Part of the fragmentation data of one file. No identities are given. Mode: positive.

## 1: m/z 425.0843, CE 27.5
98.000 187
98.976 426
110.072 185
113.071 486
128.985 352
163.039 557
219.017 476
221.030 348
237.028 251
239.024 200
263.039 297
304.282 204
381.117 391
425.089 999

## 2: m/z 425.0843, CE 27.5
177.066 999
317.973 76
364.394 76
399.105 77

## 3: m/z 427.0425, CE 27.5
78.951 351
203.128 340
215.130 289
218.996 411
237.008 999
241.007 358
242.081 332
255.020 376

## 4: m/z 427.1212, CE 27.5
63.951 11
85.120 11
88.085 12
149.191 11
150.078 21
203.128 14
235.926 10
254.899 11
353.686 11
427.121 999

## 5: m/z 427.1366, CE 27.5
56.966 48
98.976 59
110.977 17
113.842 16
193.054 57
205.054 39
211.064 52
221.050 17
223.064 146
237.026 18
241.074 31
247.064 35
265.075 63
283.086 64
367.105 148
395.401 17
427.135 999

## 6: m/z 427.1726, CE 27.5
56.966 21
205.181 12
225.963 12
424.817 12
427.173 999

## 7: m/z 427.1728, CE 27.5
98.976 24
150.077 999
151.081 20
249.080 28
295.115 167
299.104 32

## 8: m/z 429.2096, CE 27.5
70.066 16
73.048 16
91.058 33
105.034 17
167.056 16
177.055 5
181.049 15
203.053 32
315.775 5
359.028 21
371.128 5
371.169 17
429.210 999

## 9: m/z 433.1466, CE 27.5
50.896 7
71.986 8
104.950 7
119.966 8
128.836 8
147.044 19
148.047 15
175.037 63
181.049 14
202.884 7
271.078 25
371.167 8
387.811 8
433.146 999

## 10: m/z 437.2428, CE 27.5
70.066 54
82.104 52
126.010 438
128.007 149
147.044 263
163.038 71
211.055 262
211.075 999
377.060 53

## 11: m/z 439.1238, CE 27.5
56.965 37
98.976 53
116.986 31
156.033 217
168.033 76
174.044 184
186.044 193
204.054 72
244.034 28
256.034 30
268.033 29
274.974 51
286.045 33
298.044 28
310.045 92
316.054 25
328.055 145
355.103 43
367.102 359
379.102 999
380.104 81
397.113 52

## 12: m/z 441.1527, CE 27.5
56.966 105
81.071 75
84.960 86
98.976 999
110.976 72
112.991 151
116.986 259
128.986 88
131.002 204
149.012 59
158.997 287
173.012 166
177.007 203
191.023 115
201.007 57
219.018 232
237.027 202
355.142 912
373.154 309
397.148 469
415.163 165
441.151 811

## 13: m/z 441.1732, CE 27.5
70.066 7
83.011 5
84.019 5
95.011 14
98.976 5
112.014 7
113.021 21
157.048 5
185.042 34
189.053 5
201.037 9
202.044 5
203.052 7
204.076 27
259.079 9
279.121 16
441.174 999

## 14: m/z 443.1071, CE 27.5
104.993 50
144.982 20
225.091 21
361.104 999
362.107 63
402.130 21

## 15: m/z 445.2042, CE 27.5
73.047 18
86.097 15
91.057 18
129.070 34
130.073 20
135.044 27
145.028 17
147.044 19
157.065 25
158.068 22
163.039 87
164.042 45
167.055 13
185.060 15
220.096 14
259.079 630
260.082 20
264.086 15
282.096 28
283.100 46
387.162 225
445.204 999

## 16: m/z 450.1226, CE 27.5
56.966 164
70.066 69
98.976 145
116.986 117
134.997 57
175.015 32
300.289 66
336.031 33
337.074 64
351.054 399
354.040 127
355.085 370
368.057 98
369.064 349
373.096 123
379.085 99
397.094 62
409.096 464
427.106 999
428.109 64
445.118 40
450.121 98

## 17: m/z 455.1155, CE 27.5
70.476 12
112.896 16
156.896 8
455.116 999

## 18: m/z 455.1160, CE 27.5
70.066 13
81.034 16
84.081 8
113.021 62
151.039 11
171.065 9
181.049 81
211.992 8
263.053 12
293.135 17
345.079 12
365.084 290
366.087 13
383.094 107
455.113 999

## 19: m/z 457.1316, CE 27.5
70.066 10
114.983 8
289.051 38
413.173 36
457.127 999

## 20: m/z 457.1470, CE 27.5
74.961 28
79.065 27
98.976 65
116.986 37
140.162 29
237.029 38
278.100 37
314.189 38
336.709 32
345.017 28
353.742 28
371.138 48
389.147 31
413.157 93
457.146 999

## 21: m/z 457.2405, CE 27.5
60.056 47
70.066 59
81.034 20
91.055 70
119.049 171
147.044 763
148.048 28
149.067 83
163.039 22
165.055 17
203.053 51
277.178 42
279.192 34
291.086 28
309.098 16
387.199 19
439.234 18
457.243 999

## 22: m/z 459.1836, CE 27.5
70.066 104
134.046 16
163.039 37
165.023 18
182.049 118
195.136 52
203.052 17
208.029 138
211.130 38
243.047 69
245.063 33
287.037 773
288.041 24
289.053 251
327.087 75
415.193 95
459.183 999

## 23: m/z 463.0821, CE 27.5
94.930 200
120.966 245
136.940 66
150.977 92
180.975 999
192.978 101
198.986 476
203.053 128
210.986 402
222.987 93
228.997 66
240.996 517
252.996 207
259.008 79
283.006 573
301.016 213
304.932 97
343.027 69
365.106 399
381.079 354
403.054 500
421.059 148

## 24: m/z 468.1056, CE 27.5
81.034 40
89.039 80
107.050 26
117.034 84
126.011 44
127.039 27
135.044 177
137.059 30
144.021 228
145.028 127
163.039 999
164.042 31
307.081 42

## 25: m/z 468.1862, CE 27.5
69.034 20
81.034 49
85.029 29
97.029 32
99.045 24
109.029 29
111.044 31
120.081 41
125.060 20
127.039 28
137.060 41
151.039 999
152.042 26
169.050 124
295.081 62
313.091 106

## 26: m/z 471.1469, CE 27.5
147.045 11
453.136 45
471.147 999

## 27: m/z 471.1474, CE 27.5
80.959 10
96.904 10
111.056 17
307.190 11
339.856 14
471.147 999

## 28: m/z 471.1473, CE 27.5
70.066 9
85.029 13
89.987 8
100.112 26
147.043 10
214.959 7
268.140 9
308.278 9
342.378 9
345.070 7
400.246 7
462.739 7
471.147 999

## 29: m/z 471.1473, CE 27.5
70.066 8
79.872 5
147.044 9
237.006 6
252.979 9
335.839 5
471.147 999

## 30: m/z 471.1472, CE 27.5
69.705 13
147.044 14
471.147 999
